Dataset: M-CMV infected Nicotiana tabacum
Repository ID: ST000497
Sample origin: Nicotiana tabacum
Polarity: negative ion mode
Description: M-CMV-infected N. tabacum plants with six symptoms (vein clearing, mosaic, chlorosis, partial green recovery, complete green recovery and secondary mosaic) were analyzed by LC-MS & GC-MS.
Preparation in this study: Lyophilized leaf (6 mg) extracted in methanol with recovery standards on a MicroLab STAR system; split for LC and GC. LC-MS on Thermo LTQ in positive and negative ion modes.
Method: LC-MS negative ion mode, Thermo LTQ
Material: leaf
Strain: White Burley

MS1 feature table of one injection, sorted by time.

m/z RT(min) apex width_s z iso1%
348.9 3.24 1.7e3 4 - -
720.4 3.24 1.3e3 3 1 61
192.3 3.24 1.1e3 10 - -
154.1 3.24 8.8e2 4 - -
396.2 3.24 8.2e2 8 - -
581.1 3.24 7.8e2 3 - -
401.2 3.24 7.8e2 3 - -
736.4 3.24 6.8e2 3 - -
742.1 3.24 6.4e2 5 1 62
596.1 3.24 5.7e2 5 - -
579.3 3.24 5.5e2 7 - -
595.1 3.24 5.1e2 8 - -
573.1 3.25 3.3e3 3 1 26
557.2 3.25 2.6e3 3 1 28
657.4 3.25 2.0e3 3 1 46
485.0 3.25 1.8e3 3 - -
259.0 3.25 8.8e2 5 - -
981.1 3.25 7.0e2 4 - -
758.4 3.25 6.5e2 2 - -
902.3 3.25 6.1e2 5 1 81
760.4 3.25 5.1e2 6 - -
413.2 3.26 2.7e3 5 - -
815.3 3.26 1.4e3 2 1 42
364.3 3.26 1.3e3 6 - -
314.4 3.26 1.2e3 5 - -
643.8 3.26 9.4e2 3 - -
459.2 3.26 8.1e2 3 1 32
445.2 3.26 5.3e2 6 - -
871.4 3.26 3.0e3 5 - -
373.2 3.26 1.5e3 2 1 29
350.3 3.26 9.5e2 3 - -
381.2 3.27 4.5e3 2 - -
382.1 3.27 2.0e3 3 - -
670.2 3.27 1.5e3 3 1 53
301.2 3.27 1.1e3 3 - -
299.2 3.27 9.5e2 3 - -
160.2 3.27 8.4e2 15 - -
272.4 3.27 6.9e2 13 - -
86.2 3.27 6.8e2 9 - -
480.2 3.27 6.5e2 6 - -
625.3 3.27 6.0e2 5 - -
342.2 3.28 9.5e2 2 - -
576.3 3.28 6.0e2 3 - -
730.4 3.29 8.3e2 3 1 75
867.4 3.29 5.3e2 12 - -
451.3 3.30 1.7e3 4 - -
383.2 3.30 9.6e2 5 - -
209.1 3.30 7.7e2 24 - -
414.4 3.30 6.3e2 7 - -
524.3 3.30 5.4e2 3 - -
907.1 3.30 5.2e2 4 - -
650.5 3.30 5.2e2 5 - -
872.5 3.31 1.4e3 6 - -
518.3 3.31 1.4e3 2 - -
425.2 3.31 1.3e3 2 - -
339.1 3.31 1.0e3 3 - -
584.7 3.31 5.7e2 4 - -
503.3 3.31 5.0e2 6 - -
518.9 3.31 4.1e3 2 - -
417.2 3.31 2.8e3 2 - -
317.2 3.31 1.6e3 3 - -
418.4 3.31 1.3e3 3 - -
464.7 3.31 1.2e3 6 - -
827.4 3.31 5.8e2 2 - -
457.3 3.31 5.6e2 11 - -
420.3 3.31 5.4e2 9 - -
514.4 3.31 5.1e2 4 - -
455.5 3.32 1.3e3 4 1 35
429.2 3.32 1.2e3 3 - -
533.3 3.32 8.2e2 3 - -
486.5 3.32 5.9e2 2 - -
652.4 3.32 5.7e2 3 - -
178.3 3.33 1.3e3 3 - -
401.1 3.33 1.3e3 3 1 40
455.3 3.33 1.2e3 5 1 37
859.3 3.33 8.3e2 2 - -
466.2 3.33 8.1e2 6 - -
379.3 3.33 7.5e2 3 - -
995.3 3.33 6.0e2 3 - -
725.4 3.34 6.6e2 2 - -
415.3 3.35 4.3e3 2 1 21
144.2 3.35 1.6e3 31 - -
485.2 3.35 1.2e3 3 - -
487.0 3.35 6.1e2 5 - -
325.1 3.35 5.6e2 6 - -
357.4 3.35 5.3e2 3 - -
465.1 3.36 1.9e3 5 - -
250.9 3.36 1.8e3 22 - -
215.1 3.36 1.1e3 4 - -
331.2 3.36 8.8e2 4 - -
939.2 3.36 8.5e2 2 - -
258.5 3.36 7.5e2 15 - -
441.4 3.37 1.9e3 4 - -
387.2 3.37 1.6e3 6 - -
208.1 3.37 1.4e3 3 - -
687.4 3.37 1.1e3 5 1 40
494.2 3.37 7.5e2 3 - -
322.2 3.37 6.6e2 5 - -
252.5 3.37 5.4e2 6 - -
870.3 3.37 5.1e2 10 - -
520.9 3.37 3.2e3 3 1 27
236.8 3.37 1.6e3 10 - -
197.1 3.37 1.3e3 9 - -
265.2 3.37 1.2e3 3 - -
851.3 3.37 1.1e3 5 - -
484.5 3.37 7.5e2 3 - -
559.4 3.37 6.9e2 5 1 50
295.3 3.37 6.2e2 3 - -
513.3 3.37 5.4e2 3 - -
495.2 3.37 5.3e2 10 - -
869.5 3.37 5.2e2 6 - -
385.2 3.38 1.5e3 3 1 31
953.3 3.38 7.2e2 4 - -
313.1 3.38 5.6e2 5 - -
901.4 3.38 5.2e2 17 - -
349.2 3.38 5.1e2 13 - -
431.1 3.39 2.2e3 2 - -
285.2 3.39 9.3e2 3 - -
447.3 3.39 9.2e2 3 1 47
314.3 3.39 8.0e2 4 - -
486.2 3.39 6.0e2 6 - -
686.4 3.40 2.5e3 5 - -
439.3 3.40 2.4e3 4 - -
240.1 3.40 7.7e2 2 - -
223.0 3.41 2.1e3 3 1 21
381.2 3.41 1.6e3 2 - -
206.3 3.41 1.0e3 7 - -
978.6 3.41 5.9e2 5 - -
315.2 3.42 8.3e2 10 - -
469.3 3.42 6.8e2 4 - -
659.4 3.42 6.1e2 2 - -
468.4 3.42 5.2e2 4 - -
316.1 3.42 5.1e2 10 - -
819.2 3.42 4.4e3 3 1 55
474.3 3.42 1.3e3 3 - -
236.6 3.42 1.3e3 3 - -
364.3 3.42 1.2e3 3 - -
980.2 3.42 9.3e2 3 - -
264.4 3.42 9.0e2 6 - -
979.4 3.42 8.8e2 5 - -
267.0 3.42 8.0e2 23 - -
648.4 3.42 7.8e2 4 - -
983.3 3.42 6.7e2 4 - -
864.7 3.42 6.7e2 4 - -
300.4 3.42 5.4e2 4 - -
488.4 3.43 3.3e3 7 - -
96.4 3.43 1.4e3 5 - -
463.2 3.43 7.3e2 2 - -
475.3 3.43 7.1e2 3 - -
440.4 3.43 7.1e2 6 - -
426.9 3.43 6.6e2 5 - -
785.7 3.43 6.1e2 8 - -
344.3 3.43 5.5e2 6 - -
243.1 3.44 3.3e3 4 - -
263.1 3.44 8.1e2 2 - -
236.2 3.44 5.4e2 10 - -
245.0 3.45 3.5e3 2 - -
619.2 3.45 1.2e3 3 - -
965.4 3.45 1.0e3 2 - -
869.3 3.45 6.9e2 3 - -
534.1 3.45 6.6e2 4 - -
454.4 3.46 3.2e3 4 - -
343.2 3.46 2.4e3 3 - -
453.4 3.46 1.8e3 3 - -
814.3 3.46 1.3e3 2 - -
904.6 3.46 1.2e3 4 - -
495.1 3.46 5.6e2 3 - -
590.9 3.46 5.4e2 3 - -
912.0 3.47 3.4e3 2 - -
457.1 3.47 2.5e3 2 - -
852.4 3.47 2.1e3 2 1 70
404.2 3.47 2.0e3 3 - -
369.2 3.47 1.9e3 2 - -
540.0 3.47 1.4e3 2 - -
493.1 3.47 1.4e3 2 1 27
389.2 3.47 1.3e3 4 - -
517.4 3.47 1.1e3 4 - -
560.8 3.47 1.0e3 6 - -
489.4 3.47 1.0e3 8 - -
554.3 3.47 9.2e2 3 - -
307.3 3.47 9.0e2 7 - -
532.5 3.47 8.6e2 4 - -
492.2 3.47 8.5e2 2 - -
933.0 3.47 7.8e2 2 - -
553.2 3.47 7.7e2 4 - -
478.1 3.47 7.6e2 2 - -
388.3 3.47 7.3e2 13 - -
555.4 3.47 7.1e2 5 - -
903.4 3.47 6.0e2 9 - -
427.2 3.47 5.3e2 10 - -
775.4 3.47 3.3e3 2 1 48
249.1 3.47 2.7e3 5 - -
402.2 3.47 2.3e3 3 - -
403.4 3.47 1.2e3 4 - -
252.1 3.47 1.1e3 3 - -
954.2 3.47 8.4e2 3 - -
425.2 3.47 7.4e2 6 - -
700.4 3.47 7.4e2 3 - -
499.1 3.47 5.8e2 3 - -
523.3 3.47 5.6e2 9 - -
428.3 3.47 5.3e2 10 - -
426.3 3.47 5.3e2 9 - -
142.2 3.48 3.5e3 3 - -
417.3 3.48 2.5e3 2 1 29
254.5 3.48 2.2e3 32 - -
803.3 3.48 1.7e3 3 1 73
576.4 3.48 6.9e2 5 - -
316.5 3.48 5.9e2 6 - -
514.3 3.49 2.4e3 2 - -
387.2 3.49 2.2e3 4 - -
141.1 3.49 1.1e3 55 - -
467.4 3.49 5.8e2 5 - -
669.1 3.49 5.8e2 5 - -
833.3 3.49 5.4e2 9 - -
325.2 3.49 5.4e2 13 - -
709.4 3.50 2.5e3 5 1 41
236.9 3.50 1.3e3 12 - -
381.3 3.50 1.2e3 2 - -
661.2 3.50 7.8e2 5 - -
577.2 3.50 6.6e2 5 - -
516.5 3.50 6.3e2 5 - -
444.5 3.50 5.7e2 6 - -
435.2 3.50 5.6e2 4 - -
840.3 3.50 5.6e2 8 - -
356.3 3.50 5.3e2 7 - -
600.9 3.51 4.0e3 2 1 37
863.4 3.51 6.7e2 4 1 58
549.3 3.52 3.1e3 4 1 41
160.3 3.52 1.5e3 3 - -
484.1 3.52 1.4e3 3 - -
612.2 3.52 1.0e3 4 1 51
485.2 3.52 8.7e2 2 - -
473.2 3.52 6.2e2 8 - -
617.3 3.52 5.5e2 7 - -
127.0 3.52 2.7e3 73 - -
625.2 3.52 7.2e2 5 - -
264.1 3.52 5.6e2 5 - -
486.3 3.53 3.1e3 3 1 36
505.3 3.53 8.4e2 3 - -
876.3 3.53 6.2e2 5 - -
966.4 3.53 5.3e2 9 - -
449.2 3.54 4.0e3 3 - -
154.2 3.54 1.6e3 3 - -
442.4 3.54 1.2e3 3 1 42
330.2 3.54 1.1e3 3 - -
299.2 3.54 9.7e2 3 - -
238.3 3.54 6.7e2 10 - -
220.3 3.55 1.1e3 6 - -
441.3 3.55 5.8e2 11 - -
195.1 3.56 2.6e3 2 1 20
242.9 3.57 2.4e3 2 - -
272.9 3.57 1.0e3 12 - -
503.3 3.57 7.2e2 3 - -
336.8 3.57 6.0e2 3 - -
858.5 3.57 5.7e2 7 - -
241.1 3.58 2.1e3 4 - -
369.2 3.58 1.5e3 3 - -
236.5 3.58 1.2e3 5 - -
341.2 3.58 1.1e3 3 - -
573.4 3.58 1.1e3 4 - -
509.4 3.58 7.6e2 4 - -
539.2 3.58 6.7e2 5 - -
370.1 3.58 6.3e2 3 - -
326.4 3.58 5.6e2 8 - -
623.4 3.58 5.5e2 7 - -
169.1 3.58 4.4e3 2 - -
507.4 3.58 1.5e3 3 1 38
286.3 3.58 1.0e3 3 - -
411.2 3.58 9.4e2 4 - -
355.2 3.58 8.5e2 5 - -
519.2 3.58 7.3e2 7 - -
512.3 3.58 5.8e2 6 - -
639.3 3.58 5.4e2 3 - -
676.9 3.58 5.3e2 2 - -
431.4 3.59 4.7e3 2 1 28
518.4 3.59 1.0e3 4 - -
260.1 3.59 8.0e2 3 - -
371.2 3.59 7.5e2 10 - -
643.3 3.59 5.7e2 7 - -
905.9 3.59 5.4e2 5 - -
841.4 3.60 1.6e3 4 - -
652.2 3.60 1.3e3 2 - -
299.3 3.60 8.7e2 3 - -
323.1 3.60 5.9e2 3 - -
430.3 3.60 5.1e2 6 - -
535.3 3.61 4.0e3 3 1 33
373.2 3.61 1.3e3 3 - -
980.3 3.61 6.4e2 3 - -
312.3 3.61 6.2e2 5 - -
374.7 3.61 5.6e2 4 - -
983.3 3.62 2.9e3 4 1 44
835.4 3.62 2.4e3 3 - -
803.4 3.62 2.2e3 3 - -
938.2 3.62 1.8e3 3 1 69
469.3 3.62 9.3e2 3 - -
811.5 3.62 9.3e2 4 - -
96.1 3.62 7.5e2 5 - -
357.1 3.62 7.4e2 3 - -
864.9 3.62 7.1e2 4 - -
833.3 3.62 6.9e2 4 1 82
565.3 3.62 6.2e2 4 - -
834.5 3.62 5.9e2 14 - -
250.6 3.63 2.1e3 5 - -
790.2 3.63 1.5e3 3 - -
579.2 3.63 1.3e3 3 1 43
642.1 3.63 8.9e2 5 - -
559.2 3.63 8.0e2 1 - -
719.0 3.63 7.5e2 3 - -
394.3 3.63 7.5e2 2 - -
659.3 3.63 5.6e2 14 - -
566.3 3.63 5.5e2 4 - -
866.3 3.63 5.4e2 8 - -
387.0 3.63 5.2e2 6 - -
331.3 3.63 1.7e3 3 - -
789.3 3.63 1.3e3 3 - -
458.2 3.63 8.3e2 3 - -
459.2 3.63 7.0e2 7 - -
657.4 3.63 6.7e2 7 - -
454.4 3.63 5.6e2 8 - -
471.5 3.63 5.0e2 5 - -
456.8 3.64 3.5e3 4 - -
215.2 3.64 1.9e3 3 - -
520.1 3.64 1.8e3 2 1 42
391.3 3.64 1.4e3 3 - -
315.2 3.64 1.2e3 3 - -
494.1 3.64 1.1e3 3 - -
479.2 3.64 1.1e3 4 - -
557.3 3.64 9.5e2 4 1 46
393.4 3.64 9.1e2 3 - -
495.2 3.64 7.3e2 4 - -
955.3 3.64 5.2e2 8 1 68
444.4 3.65 1.9e3 2 1 34
206.3 3.65 1.1e3 8 - -
379.2 3.65 1.1e3 3 - -
456.2 3.65 9.0e2 4 - -
410.4 3.65 8.6e2 5 - -
314.4 3.65 7.4e2 9 - -
261.2 3.65 7.0e2 4 - -
881.3 3.65 6.8e2 4 - -
859.4 3.65 6.6e2 3 1 52
194.2 3.65 6.0e2 6 - -
888.4 3.65 5.2e2 8 - -
843.2 3.66 3.2e3 3 1 44
895.4 3.66 2.1e3 3 1 56
883.5 3.66 1.3e3 2 - -
461.3 3.66 1.3e3 3 - -
468.4 3.66 1.0e3 5 - -
865.4 3.66 8.8e2 7 - -
291.2 3.66 7.0e2 3 - -
513.2 3.66 6.4e2 5 - -
856.6 3.66 5.6e2 3 - -
483.3 3.67 1.2e3 4 1 43
742.4 3.67 6.7e2 7 - -
585.3 3.68 1.8e3 3 - -
111.1 3.68 1.6e3 10 - -
289.3 3.68 7.4e2 2 - -
842.6 3.68 7.1e2 3 - -
602.4 3.68 6.7e2 8 - -
855.4 3.68 5.5e2 6 - -
499.3 3.68 5.4e2 8 - -
698.3 3.68 4.0e3 3 1 48
446.4 3.68 2.5e3 2 1 33
805.4 3.68 2.0e3 3 - -
603.1 3.68 1.8e3 2 1 33
720.3 3.68 1.5e3 2 1 58
890.4 3.68 1.5e3 3 - -
688.2 3.68 1.2e3 3 1 56
190.3 3.68 6.4e2 9 - -
258.3 3.68 6.3e2 12 - -
221.1 3.69 3.5e3 3 1 23
851.3 3.69 3.3e3 3 1 53
420.3 3.69 2.8e3 2 1 18
838.4 3.69 9.6e2 8 - -
701.3 3.69 5.7e2 9 - -
873.4 3.69 5.5e2 2 - -
350.2 3.70 3.6e3 2 1 25
426.3 3.70 1.5e3 2 - -
634.5 3.70 1.3e3 3 1 43
236.8 3.70 1.3e3 6 - -
388.3 3.70 7.2e2 5 - -
481.3 3.71 1.9e3 3 1 24
265.0 3.71 9.6e2 7 - -
402.2 3.71 5.9e2 4 - -
648.9 3.72 1.8e3 2 - -
652.2 3.72 1.5e3 2 1 43
687.4 3.72 5.7e2 10 - -
311.3 3.72 5.4e2 13 - -
714.4 3.73 1.4e3 3 1 54
343.1 3.73 1.1e3 3 - -
463.3 3.73 1.1e3 4 - -
425.4 3.73 9.7e2 9 - -
509.4 3.73 8.1e2 3 - -
906.3 3.73 6.9e2 5 1 90
348.2 3.73 5.7e2 5 - -
90.2 3.74 2.4e3 8 - -
178.3 3.74 1.8e3 5 - -
585.3 3.74 1.2e3 3 - -
891.1 3.74 1.2e3 3 - -
485.3 3.74 9.1e2 3 - -
425.3 3.74 8.0e2 5 - -
